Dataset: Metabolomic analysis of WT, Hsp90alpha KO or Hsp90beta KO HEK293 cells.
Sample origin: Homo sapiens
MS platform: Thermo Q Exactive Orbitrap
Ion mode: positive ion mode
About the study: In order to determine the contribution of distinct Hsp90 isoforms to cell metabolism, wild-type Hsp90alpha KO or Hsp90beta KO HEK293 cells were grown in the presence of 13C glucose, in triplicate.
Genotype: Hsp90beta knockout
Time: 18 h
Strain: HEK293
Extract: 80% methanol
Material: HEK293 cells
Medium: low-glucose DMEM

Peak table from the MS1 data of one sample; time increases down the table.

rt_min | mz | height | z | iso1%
12.78 | 414.897 | 6.9e4 | - | -
12.78 | 528.838 | 5.0e4 | - | -
12.78 | 161.993 | 3.6e4 | - | -
12.80 | 430.861 | 1.3e5 | - | -
12.80 | 436.866 | 6.1e4 | - | -
12.80 | 278.054 | 4.7e4 | - | -
12.80 | 409.138 | 4.4e4 | - | -
12.80 | 200.932 | 4.2e4 | - | -
12.80 | 342.117 | 3.0e4 | - | -
12.80 | 223.019 | 2.7e4 | - | -
12.80 | 482.806 | 2.6e4 | - | -
12.80 | 353.983 | 2.4e4 | - | -
12.82 | 265.056 | 1.2e5 | - | -
12.82 | 280.060 | 9.1e4 | - | -
12.82 | 218.943 | 7.8e4 | - | -
12.82 | 277.050 | 7.6e4 | - | -
12.82 | 126.022 | 6.7e4 | - | -
12.82 | 226.029 | 4.3e4 | - | -
12.82 | 275.043 | 3.9e4 | - | -
12.82 | 158.922 | 3.8e4 | - | -
12.82 | 276.047 | 3.7e4 | - | -
12.82 | 318.046 | 3.5e4 | - | -
12.82 | 379.915 | 2.5e4 | - | -
12.84 | 320.053 | 5.2e4 | - | -
12.84 | 373.154 | 4.3e4 | - | -
12.84 | 317.043 | 3.9e4 | - | -
12.84 | 120.966 | 3.4e4 | - | -
12.84 | 311.074 | 3.2e4 | - | -
12.84 | 315.036 | 2.6e4 | - | -
12.84 | 274.040 | 2.4e4 | - | -
12.86 | 240.925 | 1.9e5 | - | -
12.86 | 377.166 | 3.4e4 | - | -
12.86 | 290.063 | 3.1e4 | - | -
12.88 | 262.907 | 8.2e4 | - | -
12.88 | 426.090 | 6.0e4 | - | -
12.88 | 323.078 | 4.0e4 | - | -
12.88 | 391.182 | 3.8e4 | - | -
12.88 | 308.075 | 3.7e4 | - | -
12.88 | 452.843 | 3.2e4 | - | -
12.88 | 360.883 | 2.5e4 | - | -
12.90 | 273.037 | 2.4e5 | - | -
12.90 | 291.047 | 1.4e5 | - | -
12.90 | 313.029 | 1.3e5 | - | -
12.90 | 416.872 | 1.3e5 | - | -
12.90 | 183.975 | 9.7e4 | - | -
12.90 | 206.055 | 9.6e4 | - | -
12.90 | 234.077 | 6.3e4 | - | -
12.90 | 380.112 | 4.9e4 | - | -
12.90 | 164.930 | 2.8e4 | - | -
12.90 | 502.029 | 2.3e4 | - | -
12.93 | 500.023 | 1.5e5 | - | -
12.93 | 338.901 | 6.6e4 | - | -
12.93 | 304.032 | 5.4e4 | - | -
12.93 | 427.095 | 4.9e4 | - | -
12.93 | 504.979 | 3.3e4 | - | -
12.95 | 330.072 | 1.8e5 | - | -
12.95 | 505.039 | 5.7e4 | - | -
12.95 | 482.996 | 4.6e4 | - | -
12.95 | 205.155 | 4.1e4 | - | -
12.97 | 316.133 | 1.0e5 | - | -
12.97 | 229.980 | 7.6e4 | - | -
12.97 | 327.957 | 4.5e4 | - | -
12.97 | 525.873 | 3.4e4 | - | -
12.97 | 438.855 | 2.8e4 | - | -
12.97 | 91.049 | 2.7e4 | - | -
12.97 | 374.035 | 2.5e4 | - | -
12.99 | 388.030 | 1.8e5 | 1 | 10
12.99 | 211.008 | 1.5e5 | - | -
12.99 | 88.039 | 1.3e5 | - | -
12.99 | 371.025 | 5.9e4 | - | -
12.99 | 503.891 | 4.4e4 | - | -
12.99 | 436.879 | 3.8e4 | - | -
12.99 | 393.047 | 3.0e4 | - | -
12.99 | 501.026 | 2.7e4 | - | -
12.99 | 534.856 | 2.4e4 | - | -
13.01 | 410.012 | 3.6e4 | - | -
13.01 | 100.039 | 2.9e4 | - | -
13.05 | 440.143 | 3.7e4 | - | -
13.05 | 481.154 | 2.5e4 | - | -
13.07 | 309.165 | 1.2e5 | - | -
13.07 | 359.139 | 5.9e4 | - | -
13.07 | 360.140 | 4.7e4 | - | -
13.07 | 171.005 | 4.6e4 | - | -
13.07 | 459.172 | 4.4e4 | - | -
13.07 | 343.040 | 4.2e4 | - | -
13.07 | 315.185 | 3.6e4 | - | -
13.07 | 192.987 | 3.2e4 | - | -
13.07 | 437.133 | 2.8e4 | - | -
13.07 | 353.119 | 2.4e4 | - | -
13.10 | 408.107 | 5.8e4 | - | -
13.10 | 693.011 | 4.9e4 | - | -
13.10 | 551.968 | 2.9e4 | - | -
13.12 | 747.907 | 5.2e4 | - | -
13.12 | 532.996 | 4.0e4 | - | -
13.12 | 346.124 | 2.7e4 | - | -
13.14 | 369.249 | 2.8e5 | 1 | 20
13.14 | 303.047 | 1.1e5 | - | -
13.14 | 535.003 | 9.7e4 | - | -
13.14 | 152.057 | 7.2e4 | - | -
13.14 | 823.902 | 5.7e4 | - | -
13.14 | 386.047 | 3.4e4 | - | -
13.16 | 725.925 | 2.6e5 | 1 | 26
13.16 | 367.075 | 8.0e4 | - | -
13.16 | 730.942 | 6.0e4 | - | -
13.16 | 741.903 | 5.8e4 | - | -
13.16 | 321.058 | 4.9e4 | - | -
13.18 | 369.082 | 2.3e5 | 1 | 16
13.18 | 703.956 | 5.4e4 | - | -
13.18 | 185.128 | 5.0e4 | - | -
13.18 | 368.078 | 4.4e4 | - | -
13.18 | 368.103 | 3.6e4 | - | -
13.18 | 184.082 | 3.0e4 | - | -
13.18 | 138.103 | 2.6e4 | - | -
13.18 | 595.064 | 2.6e4 | - | -
13.18 | 839.880 | 2.5e4 | - | -
13.20 | 605.979 | 2.3e5 | 1 | 13
13.20 | 610.996 | 5.4e4 | - | -
13.20 | 290.123 | 2.3e4 | - | -
13.22 | 357.249 | 9.0e4 | - | -
13.22 | 218.984 | 6.9e4 | - | -
13.22 | 507.971 | 6.7e4 | - | -
13.22 | 249.046 | 5.8e4 | - | -
13.22 | 392.287 | 3.6e4 | - | -
13.22 | 507.952 | 3.0e4 | - | -
13.22 | 152.047 | 2.9e4 | - | -
13.22 | 668.974 | 2.8e4 | - | -
13.22 | 185.165 | 2.6e4 | - | -
13.24 | 261.037 | 1.1e5 | - | -
13.24 | 631.019 | 8.7e4 | 1 | 28
13.24 | 199.039 | 7.6e4 | - | -
13.24 | 532.979 | 7.4e4 | 1 | 45
13.24 | 528.039 | 6.9e4 | - | -
13.24 | 366.096 | 3.6e4 | - | -
13.24 | 684.953 | 3.5e4 | - | -
13.24 | 184.065 | 2.8e4 | - | -
13.24 | 242.053 | 2.7e4 | - | -
13.24 | 136.056 | 2.7e4 | - | -
13.24 | 166.054 | 2.7e4 | - | -
13.26 | 546.998 | 2.4e5 | 1 | 26
13.26 | 534.985 | 1.8e5 | 1 | 38
13.26 | 586.976 | 1.2e5 | 1 | 21
13.26 | 632.965 | 1.1e5 | 1 | 29
13.26 | 587.098 | 9.3e4 | - | -
13.26 | 260.010 | 7.0e4 | - | -
13.26 | 589.009 | 6.1e4 | - | -
13.26 | 552.016 | 5.1e4 | - | -
13.26 | 183.061 | 4.9e4 | - | -
13.26 | 643.926 | 4.7e4 | - | -
13.26 | 71.727 | 4.7e4 | - | -
13.26 | 591.993 | 4.6e4 | - | -
13.26 | 133.059 | 4.5e4 | - | -
13.26 | 207.078 | 4.1e4 | - | -
13.26 | 180.044 | 3.4e4 | - | -
13.26 | 343.234 | 3.4e4 | - | -
13.26 | 225.016 | 2.5e4 | - | -
13.28 | 189.160 | 2.8e5 | 1 | 12
13.28 | 584.088 | 2.0e5 | 1 | 22
13.28 | 589.105 | 1.8e5 | - | -
13.28 | 200.023 | 1.2e5 | - | -
13.28 | 267.057 | 1.1e5 | - | -
13.28 | 589.992 | 9.7e4 | - | -
13.28 | 126.998 | 8.7e4 | - | -
13.28 | 279.005 | 4.9e4 | - | -
13.28 | 139.018 | 4.1e4 | - | -
13.28 | 628.001 | 3.8e4 | - | -
13.28 | 774.052 | 3.6e4 | - | -
13.28 | 137.059 | 3.2e4 | - | -
13.28 | 127.623 | 3.0e4 | - | -
13.28 | 179.128 | 3.0e4 | - | -
13.28 | 573.082 | 2.9e4 | - | -
13.28 | 550.008 | 2.7e4 | - | -
13.28 | 244.033 | 2.7e4 | - | -
13.28 | 249.100 | 2.4e4 | - | -
13.30 | 241.049 | 2.8e5 | - | -
13.30 | 530.046 | 2.1e5 | 1 | 18
13.30 | 140.002 | 1.7e5 | - | -
13.30 | 592.115 | 1.4e5 | - | -
13.30 | 284.083 | 1.3e5 | - | -
13.30 | 593.118 | 1.2e5 | - | -
13.30 | 278.063 | 9.9e4 | - | -
13.30 | 594.122 | 7.7e4 | - | -
13.30 | 208.075 | 5.3e4 | - | -
13.30 | 231.036 | 5.0e4 | - | -
13.30 | 538.083 | 3.5e4 | - | -
13.30 | 228.232 | 3.4e4 | - | -
13.30 | 335.634 | 3.2e4 | - | -
13.30 | 529.043 | 3.1e4 | - | -
13.30 | 226.048 | 2.9e4 | - | -
13.30 | 127.039 | 2.7e4 | - | -
13.30 | 154.061 | 2.6e4 | - | -
13.32 | 166.051 | 7.4e4 | - | -
13.32 | 252.110 | 5.9e4 | - | -
13.32 | 588.101 | 4.9e4 | - | -
13.32 | 185.021 | 3.6e4 | - | -
13.32 | 545.948 | 3.4e4 | - | -
13.32 | 551.952 | 3.3e4 | - | -
13.32 | 156.138 | 3.2e4 | - | -
13.32 | 184.045 | 3.1e4 | - | -
13.32 | 337.090 | 2.6e4 | - | -
13.32 | 324.139 | 2.6e4 | - | -
